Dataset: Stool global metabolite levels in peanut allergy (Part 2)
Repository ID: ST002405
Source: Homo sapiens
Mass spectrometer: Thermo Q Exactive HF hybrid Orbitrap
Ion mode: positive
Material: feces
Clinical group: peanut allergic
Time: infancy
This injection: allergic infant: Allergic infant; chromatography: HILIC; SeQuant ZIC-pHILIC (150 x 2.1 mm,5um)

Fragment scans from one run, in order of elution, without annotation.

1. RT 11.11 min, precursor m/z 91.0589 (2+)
top, 60-100%: 91.059
mid, 5-25%: 77.616; 77.621; 84.829; 77.945; 70.697; 86.362; 97.826; 88.978; 77.769

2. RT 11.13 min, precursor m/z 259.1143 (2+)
top, 60-100%: 211.071
high, 25-60%: 105.111; 194.045; 259.114; 104.107; 87.056
mid, 5-25%: 81.034; 97.029; 150.055; 197.092

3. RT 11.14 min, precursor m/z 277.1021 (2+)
top, 60-100%: 211.071; 259.093
mid, 5-25%: 277.103; 194.045; 87.056; 133.061; 81.034; 82.029; 97.029; 197.092

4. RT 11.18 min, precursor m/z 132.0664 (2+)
top, 60-100%: 90.056
low, 0-5%: 86.061; 87.056; 114.066

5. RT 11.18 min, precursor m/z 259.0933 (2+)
top, 60-100%: 211.072
high, 25-60%: 259.092; 194.045; 87.056
mid, 5-25%: 105.111; 81.034; 97.029; 150.055; 104.108; 197.092

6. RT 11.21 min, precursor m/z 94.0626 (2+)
top, 60-100%: 94.063; 84.842; 74.382; 77.647; 77.940; 84.984; 81.252; 77.805; 81.113; 77.754

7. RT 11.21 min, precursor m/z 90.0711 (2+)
top, 60-100%: 86.354; 81.780; 74.941; 68.950; 71.892; 71.852; 78.233; 77.935; 75.119; 70.690

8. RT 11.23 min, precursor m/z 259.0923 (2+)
top, 60-100%: 211.071
high, 25-60%: 259.091; 194.045; 87.056
mid, 5-25%: 81.034; 150.055; 97.029; 197.092; 105.111; 82.029

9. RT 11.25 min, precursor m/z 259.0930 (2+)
top, 60-100%: 211.072
high, 25-60%: 259.091; 194.045; 87.056
mid, 5-25%: 81.034; 97.029; 150.055; 165.066; 197.092; 108.045

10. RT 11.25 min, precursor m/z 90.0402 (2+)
top, 60-100%: 78.218; 71.838; 85.487; 81.781; 78.223; 81.735; 96.220; 74.891; 98.580; 85.589

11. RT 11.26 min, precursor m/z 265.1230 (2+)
top, 60-100%: 265.122
high, 25-60%: 132.077; 133.081
mid, 5-25%: 90.056; 91.059
low, 0-5%: 91.053; 87.056

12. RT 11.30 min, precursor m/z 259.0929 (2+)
top, 60-100%: 211.072
high, 25-60%: 259.092; 194.045; 87.056
mid, 5-25%: 81.034; 150.055; 97.029; 197.092; 165.066; 108.045

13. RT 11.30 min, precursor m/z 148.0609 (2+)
top, 60-100%: 88.040
mid, 5-25%: 74.007; 120.012; 148.061; 70.030
low, 0-5%: 84.081

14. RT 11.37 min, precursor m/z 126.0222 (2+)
top, 60-100%: 126.022
high, 25-60%: 108.012
low, 0-5%: 108.996

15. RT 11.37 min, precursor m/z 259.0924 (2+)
top, 60-100%: 211.072
high, 25-60%: 259.092; 194.045
mid, 5-25%: 87.056; 81.034; 150.055; 97.029; 197.092; 108.045; 165.066

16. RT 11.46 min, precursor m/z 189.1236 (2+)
top, 60-100%: 84.081; 129.102
high, 25-60%: 189.124
mid, 5-25%: 130.086; 147.113; 126.092; 172.097; 171.113
low, 0-5%: 153.103; 56.050

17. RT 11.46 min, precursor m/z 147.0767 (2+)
top, 60-100%: 84.045; 130.050
mid, 5-25%: 147.076; 123.964; 101.072
low, 0-5%: 56.050; 58.936; 64.928; 84.689; 131.930

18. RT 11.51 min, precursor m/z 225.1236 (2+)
top, 60-100%: 84.081; 130.086; 225.123
high, 25-60%: 96.045
mid, 5-25%: 56.050
low, 0-5%: 67.055; 180.102

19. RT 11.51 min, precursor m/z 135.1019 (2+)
top, 60-100%: 73.066
mid, 5-25%: 78.376; 153.041; 78.350; 86.356; 81.873; 78.431; 75.073; 94.093; 96.216

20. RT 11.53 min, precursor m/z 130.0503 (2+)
top, 60-100%: 84.045
high, 25-60%: 130.050
mid, 5-25%: 84.081
low, 0-5%: 56.050; 85.029

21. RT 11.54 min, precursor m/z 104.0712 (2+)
top, 60-100%: 87.045
high, 25-60%: 86.061
mid, 5-25%: 69.034; 104.071; 58.066
low, 0-5%: 60.045; 77.944; 81.773; 85.624; 87.100

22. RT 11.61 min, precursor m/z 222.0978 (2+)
top, 60-100%: 138.055
high, 25-60%: 126.055; 168.066; 186.076; 204.087
mid, 5-25%: 144.066; 84.045; 96.045; 98.061
low, 0-5%: 107.886

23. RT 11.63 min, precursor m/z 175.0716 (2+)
top, 60-100%: 175.072
high, 25-60%: 115.087; 157.061; 84.045; 70.066
mid, 5-25%: 129.066; 158.081; 130.050; 83.061; 56.050

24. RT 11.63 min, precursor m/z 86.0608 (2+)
top, 60-100%: 69.034
high, 25-60%: 86.061
mid, 5-25%: 68.050

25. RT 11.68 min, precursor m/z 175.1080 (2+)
top, 60-100%: 115.087; 70.066
high, 25-60%: 157.061; 84.045; 158.081; 130.050; 129.066
mid, 5-25%: 157.097; 175.107; 83.061

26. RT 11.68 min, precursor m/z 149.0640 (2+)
top, 60-100%: 85.048
high, 25-60%: 131.054; 103.059; 84.045
mid, 5-25%: 149.064; 102.056; 57.054
low, 0-5%: 153.796; 78.449; 72.049

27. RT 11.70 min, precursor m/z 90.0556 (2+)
top, 60-100%: 90.056; 72.082
high, 25-60%: 72.045
mid, 5-25%: 61.029; 85.485; 78.214
low, 0-5%: 81.726; 96.231; 81.731; 74.953

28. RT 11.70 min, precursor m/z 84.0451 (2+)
top, 60-100%: 84.045
high, 25-60%: 56.050
low, 0-5%: 77.554; 77.513; 88.729; 81.015; 96.228; 97.599; 77.540; 77.943

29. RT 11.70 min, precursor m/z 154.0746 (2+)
top, 60-100%: 89.056
high, 25-60%: 136.064; 107.066
mid, 5-25%: 154.074; 60.057

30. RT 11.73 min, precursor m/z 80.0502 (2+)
top, 60-100%: 80.050
low, 0-5%: 53.039

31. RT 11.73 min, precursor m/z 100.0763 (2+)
top, 60-100%: 56.050
high, 25-60%: 100.076
mid, 5-25%: 72.082; 57.034
low, 0-5%: 82.066

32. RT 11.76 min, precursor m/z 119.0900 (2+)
top, 60-100%: 102.064
high, 25-60%: 56.058; 101.080; 57.054
mid, 5-25%: 84.053; 56.050; 55.055; 119.090; 60.053; 59.050

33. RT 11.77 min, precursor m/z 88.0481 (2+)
top, 60-100%: 88.048
mid, 5-25%: 71.039
low, 0-5%: 70.066; 71.866; 78.152; 71.960; 78.119; 74.858; 71.821; 70.696

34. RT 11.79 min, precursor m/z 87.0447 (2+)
top, 60-100%: 87.045
mid, 5-25%: 70.038
low, 0-5%: 69.034

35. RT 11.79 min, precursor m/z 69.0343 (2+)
top, 60-100%: 69.034
low, 0-5%: 53.003; 84.982; 88.908; 77.749; 58.937; 84.976; 77.662; 84.876; 81.152

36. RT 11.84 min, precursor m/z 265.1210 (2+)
top, 60-100%: 265.122
high, 25-60%: 132.077
mid, 5-25%: 133.081; 90.056; 91.059
low, 0-5%: 73.029; 74.033

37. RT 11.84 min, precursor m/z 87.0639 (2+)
top, 60-100%: 70.038
mid, 5-25%: 69.034

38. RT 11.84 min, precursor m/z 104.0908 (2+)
top, 60-100%: 87.045
high, 25-60%: 69.034
mid, 5-25%: 86.061
low, 0-5%: 68.050

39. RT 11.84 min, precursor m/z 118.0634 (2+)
top, 60-100%: 101.060
high, 25-60%: 55.055; 56.050; 100.076
mid, 5-25%: 83.050; 59.050
low, 0-5%: 82.066; 72.081

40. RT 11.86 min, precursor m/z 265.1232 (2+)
top, 60-100%: 265.122
high, 25-60%: 132.077
mid, 5-25%: 133.081; 90.056; 91.059
low, 0-5%: 73.029; 58.935; 74.033

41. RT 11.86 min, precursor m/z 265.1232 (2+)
top, 60-100%: 265.122
high, 25-60%: 132.077
mid, 5-25%: 133.081; 90.056
low, 0-5%: 91.059; 73.029; 91.053; 74.033; 87.056

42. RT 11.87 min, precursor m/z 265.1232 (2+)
top, 60-100%: 265.122
high, 25-60%: 132.077
mid, 5-25%: 133.081; 90.056; 91.059
low, 0-5%: 73.029; 209.409; 131.685; 91.053

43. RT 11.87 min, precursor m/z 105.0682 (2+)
top, 60-100%: 88.048
high, 25-60%: 70.038; 87.064
mid, 5-25%: 87.045
low, 0-5%: 69.034; 69.054

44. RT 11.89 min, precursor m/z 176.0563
top, 60-100%: 134.045; 130.098; 88.040
high, 25-60%: 71.050; 74.024; 158.045
mid, 5-25%: 116.034; 112.040; 130.050; 60.056

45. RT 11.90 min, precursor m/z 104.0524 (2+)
top, 60-100%: 87.045
high, 25-60%: 69.034
mid, 5-25%: 86.061
low, 0-5%: 68.050

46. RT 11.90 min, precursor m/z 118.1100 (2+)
top, 60-100%: 101.060
high, 25-60%: 55.055; 56.050; 100.076
mid, 5-25%: 83.050; 59.050
low, 0-5%: 72.082; 82.066

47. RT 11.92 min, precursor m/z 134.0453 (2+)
top, 60-100%: 74.024; 88.040
mid, 5-25%: 116.035; 134.045
low, 0-5%: 70.030

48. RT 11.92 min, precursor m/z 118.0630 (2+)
top, 60-100%: 101.060
high, 25-60%: 55.055; 56.050; 100.076
mid, 5-25%: 83.050; 59.050
low, 0-5%: 82.066; 72.082

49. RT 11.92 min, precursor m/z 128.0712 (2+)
top, 60-100%: 128.071
high, 25-60%: 81.568; 77.945; 78.088; 77.975; 85.349; 81.597; 85.247; 93.570; 81.574

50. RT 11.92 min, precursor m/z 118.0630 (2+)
top, 60-100%: 101.060
high, 25-60%: 55.055; 56.050; 100.076
mid, 5-25%: 83.050; 59.050
low, 0-5%: 82.066; 72.081

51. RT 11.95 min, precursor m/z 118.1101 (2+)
top, 60-100%: 101.060
high, 25-60%: 55.055; 56.050; 100.076
mid, 5-25%: 83.050; 59.050
low, 0-5%: 72.082; 82.066

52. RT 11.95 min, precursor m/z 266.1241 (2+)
top, 60-100%: 248.113
high, 25-60%: 266.124
mid, 5-25%: 230.102; 98.061; 87.045; 116.071; 69.034; 70.066
low, 0-5%: 182.081; 86.061

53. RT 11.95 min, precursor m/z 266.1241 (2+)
top, 60-100%: 248.113
high, 25-60%: 266.123
mid, 5-25%: 230.102; 98.061; 87.045; 116.071; 182.082; 70.066; 86.061
low, 0-5%: 69.034

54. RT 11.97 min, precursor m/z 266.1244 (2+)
top, 60-100%: 248.113
high, 25-60%: 266.124
mid, 5-25%: 230.102; 98.061; 87.045; 116.071; 182.081
low, 0-5%: 69.034; 70.066; 86.061

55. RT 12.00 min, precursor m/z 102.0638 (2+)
top, 60-100%: 56.059
high, 25-60%: 102.064
mid, 5-25%: 55.055; 60.053; 84.053; 74.097; 59.050; 58.066
low, 0-5%: 72.081; 107.881

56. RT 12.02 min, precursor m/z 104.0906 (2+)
top, 60-100%: 87.045
high, 25-60%: 69.034; 86.061

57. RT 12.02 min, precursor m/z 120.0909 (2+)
top, 60-100%: 103.065; 56.050
high, 25-60%: 74.061; 55.055
mid, 5-25%: 102.081; 120.092; 102.056; 56.058; 100.077; 57.062

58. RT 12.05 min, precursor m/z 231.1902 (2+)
top, 60-100%: 231.190
high, 25-60%: 100.076
mid, 5-25%: 101.080
low, 0-5%: 214.164; 114.092; 72.045; 115.095; 58.066; 72.082; 85.085

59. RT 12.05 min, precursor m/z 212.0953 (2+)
top, 60-100%: 212.095
low, 0-5%: 58.066; 72.082; 88.076; 90.092; 123.011; 168.068; 59.050; 84.607; 70.066

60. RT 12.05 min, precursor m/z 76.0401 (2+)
top, 60-100%: 76.040
low, 0-5%: 58.066; 84.991; 68.510; 77.657; 84.915; 77.939; 77.709; 80.991; 84.595

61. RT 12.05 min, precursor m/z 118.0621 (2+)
top, 60-100%: 101.060
high, 25-60%: 55.055; 56.050; 100.076
mid, 5-25%: 83.050; 59.050
low, 0-5%: 72.082; 82.066

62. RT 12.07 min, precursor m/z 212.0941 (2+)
top, 60-100%: 212.095
mid, 5-25%: 58.066
low, 0-5%: 72.082; 88.076; 123.011; 90.092; 168.069; 59.050

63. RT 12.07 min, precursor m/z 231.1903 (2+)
top, 60-100%: 231.190
high, 25-60%: 100.076
mid, 5-25%: 101.080
low, 0-5%: 214.164; 72.045; 114.092; 115.095; 72.082; 73.048; 85.220

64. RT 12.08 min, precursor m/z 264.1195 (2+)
top, 60-100%: 264.119
high, 25-60%: 132.077
mid, 5-25%: 90.056
low, 0-5%: 73.029

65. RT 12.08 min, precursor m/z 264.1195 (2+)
top, 60-100%: 264.119; 132.077
mid, 5-25%: 90.056
low, 0-5%: 73.029; 87.056

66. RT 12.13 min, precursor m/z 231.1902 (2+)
top, 60-100%: 231.190
high, 25-60%: 100.076
mid, 5-25%: 101.080
low, 0-5%: 214.163; 115.095; 72.045; 114.092; 58.066; 73.048; 72.082

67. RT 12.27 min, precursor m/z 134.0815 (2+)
top, 60-100%: 71.050; 74.024
high, 25-60%: 88.040; 134.081
mid, 5-25%: 117.055; 88.077; 99.045; 116.035
low, 0-5%: 78.521; 75.214

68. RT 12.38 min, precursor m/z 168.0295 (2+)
top, 60-100%: 168.029
high, 25-60%: 140.034
mid, 5-25%: 94.029
low, 0-5%: 66.035; 122.024; 96.045; 138.054; 56.050; 78.035; 150.019

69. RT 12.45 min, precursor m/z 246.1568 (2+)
top, 60-100%: 246.156
high, 25-60%: 70.066
mid, 5-25%: 175.119; 229.130; 114.067; 60.057; 158.093
low, 0-5%: 116.071; 187.108; 112.087

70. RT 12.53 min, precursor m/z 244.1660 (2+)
top, 60-100%: 84.081; 244.166
mid, 5-25%: 129.102; 101.108; 70.066; 227.139; 147.113; 226.157; 116.071; 209.129

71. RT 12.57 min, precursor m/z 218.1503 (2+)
top, 60-100%: 84.081
high, 25-60%: 218.150; 129.103; 147.113
mid, 5-25%: 201.124; 130.086; 200.139
low, 0-5%: 101.108; 56.051

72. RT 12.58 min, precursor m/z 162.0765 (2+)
top, 60-100%: 162.076; 144.066; 97.029
high, 25-60%: 127.039; 115.040
mid, 5-25%: 96.045; 69.034; 84.045; 102.056; 60.045

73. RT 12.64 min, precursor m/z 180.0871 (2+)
top, 60-100%: 162.076
high, 25-60%: 144.066
mid, 5-25%: 56.966; 97.029; 97.992; 127.039; 96.045
low, 0-5%: 107.071; 145.049; 69.034

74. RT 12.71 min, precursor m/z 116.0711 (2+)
top, 60-100%: 70.066
high, 25-60%: 116.071
mid, 5-25%: 98.061; 56.050
low, 0-5%: 55.019; 107.882; 102.796; 81.334; 121.791; 132.401

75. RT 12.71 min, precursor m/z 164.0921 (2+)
top, 60-100%: 100.025
high, 25-60%: 164.092; 100.076; 146.081; 118.035
mid, 5-25%: 118.086; 82.066; 128.071; 82.014; 83.050

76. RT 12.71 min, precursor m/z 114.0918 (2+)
top, 60-100%: 114.092
mid, 5-25%: 79.055
low, 0-5%: 69.071; 96.081; 77.944; 78.092; 78.006; 78.050; 121.787; 78.059

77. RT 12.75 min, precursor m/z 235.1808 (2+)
top, 60-100%: 86.097
high, 25-60%: 235.181
mid, 5-25%: 58.066
low, 0-5%: 148.061; 84.045; 60.045

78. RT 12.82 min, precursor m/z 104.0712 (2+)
top, 60-100%: 87.045
high, 25-60%: 86.061
mid, 5-25%: 69.034; 104.071
low, 0-5%: 68.050

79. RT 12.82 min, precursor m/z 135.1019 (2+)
top, 60-100%: 73.066
high, 25-60%: 85.678; 78.426
mid, 5-25%: 78.460; 85.724; 72.052; 78.329; 71.990; 75.153; 81.909

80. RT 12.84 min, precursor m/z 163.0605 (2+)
top, 60-100%: 85.029; 61.029; 91.040
high, 25-60%: 89.060; 57.071; 73.029; 97.029
mid, 5-25%: 145.069; 121.786; 82.363

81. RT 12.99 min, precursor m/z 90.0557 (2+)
top, 60-100%: 72.082; 90.056
mid, 5-25%: 78.566; 78.589; 75.258; 72.155; 82.122; 75.363; 75.280; 69.264

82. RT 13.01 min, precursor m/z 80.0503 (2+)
top, 60-100%: 80.050
low, 0-5%: 53.040

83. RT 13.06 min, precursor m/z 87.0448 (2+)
top, 60-100%: 87.045
mid, 5-25%: 70.038; 78.084; 85.374; 81.591; 77.940; 89.390; 93.553; 78.108
low, 0-5%: 74.815

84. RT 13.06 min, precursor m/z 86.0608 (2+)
top, 60-100%: 69.034; 86.061
low, 0-5%: 68.050; 77.789; 69.071; 81.290; 77.778; 77.941; 70.696; 54.128

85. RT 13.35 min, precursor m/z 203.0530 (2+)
top, 60-100%: 203.053
mid, 5-25%: 131.840; 96.224; 184.473; 77.583; 144.102; 121.779; 81.322
low, 0-5%: 77.776; 77.832

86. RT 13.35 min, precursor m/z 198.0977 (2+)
top, 60-100%: 96.227; 152.884; 85.511; 93.848; 81.751; 78.118; 121.786; 77.943; 78.233; 165.876

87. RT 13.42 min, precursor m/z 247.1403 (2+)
top, 60-100%: 247.140
high, 25-60%: 70.066
mid, 5-25%: 116.071; 132.077; 133.097; 158.093; 159.077; 229.130; 202.119
low, 0-5%: 124.087

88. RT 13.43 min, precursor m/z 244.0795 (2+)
top, 60-100%: 203.053

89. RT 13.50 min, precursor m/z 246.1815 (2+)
top, 60-100%: 246.182
mid, 5-25%: 229.155; 84.082; 146.165; 58.066; 112.113
low, 0-5%: 72.082; 129.139; 172.097; 154.088

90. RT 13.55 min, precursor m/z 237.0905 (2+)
top, 60-100%: 56.050; 237.091
high, 25-60%: 136.043; 102.055
mid, 5-25%: 220.064; 90.038; 191.086
low, 0-5%: 74.025; 107.866; 74.061

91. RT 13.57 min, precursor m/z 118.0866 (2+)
top, 60-100%: 72.082; 101.060; 55.055
high, 25-60%: 118.086; 100.076
mid, 5-25%: 56.050; 83.050; 70.690; 85.403; 64.411

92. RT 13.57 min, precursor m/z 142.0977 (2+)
top, 60-100%: 124.087; 81.045; 142.097
mid, 5-25%: 95.061; 125.071; 83.061
low, 0-5%: 64.409; 81.224; 84.983; 77.810

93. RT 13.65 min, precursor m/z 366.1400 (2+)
top, 60-100%: 138.055
high, 25-60%: 168.066; 366.140; 204.087; 96.045
mid, 5-25%: 186.077; 126.055; 84.045
low, 0-5%: 98.061; 69.035

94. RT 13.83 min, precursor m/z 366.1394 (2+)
top, 60-100%: 138.055
high, 25-60%: 168.066; 366.141; 96.045; 204.087
mid, 5-25%: 186.076; 126.055; 84.045; 69.034
low, 0-5%: 97.029

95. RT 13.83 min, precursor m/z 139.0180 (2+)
top, 60-100%: 56.966
high, 25-60%: 81.739; 153.009; 58.933; 78.356; 78.328; 70.694; 85.475; 85.480; 81.695

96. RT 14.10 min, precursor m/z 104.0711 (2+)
top, 60-100%: 87.045
high, 25-60%: 69.034
mid, 5-25%: 86.061; 104.071; 58.066
low, 0-5%: 85.269; 85.328; 93.641; 85.274; 77.832

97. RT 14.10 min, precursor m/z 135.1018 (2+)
top, 60-100%: 73.066
mid, 5-25%: 77.775; 84.938; 77.648; 77.942; 77.744; 81.206; 77.709; 77.595; 81.127

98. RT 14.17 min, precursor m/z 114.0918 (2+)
top, 60-100%: 114.092
mid, 5-25%: 79.055; 96.082; 69.071
low, 0-5%: 84.919; 84.925; 77.655; 84.871; 131.898; 77.692

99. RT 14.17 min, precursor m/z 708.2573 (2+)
top, 60-100%: 366.140; 138.055
high, 25-60%: 168.066; 96.045; 204.087
mid, 5-25%: 708.256; 186.076; 126.055; 84.045; 69.034

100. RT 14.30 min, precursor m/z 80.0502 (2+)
top, 60-100%: 80.050
low, 0-5%: 53.039
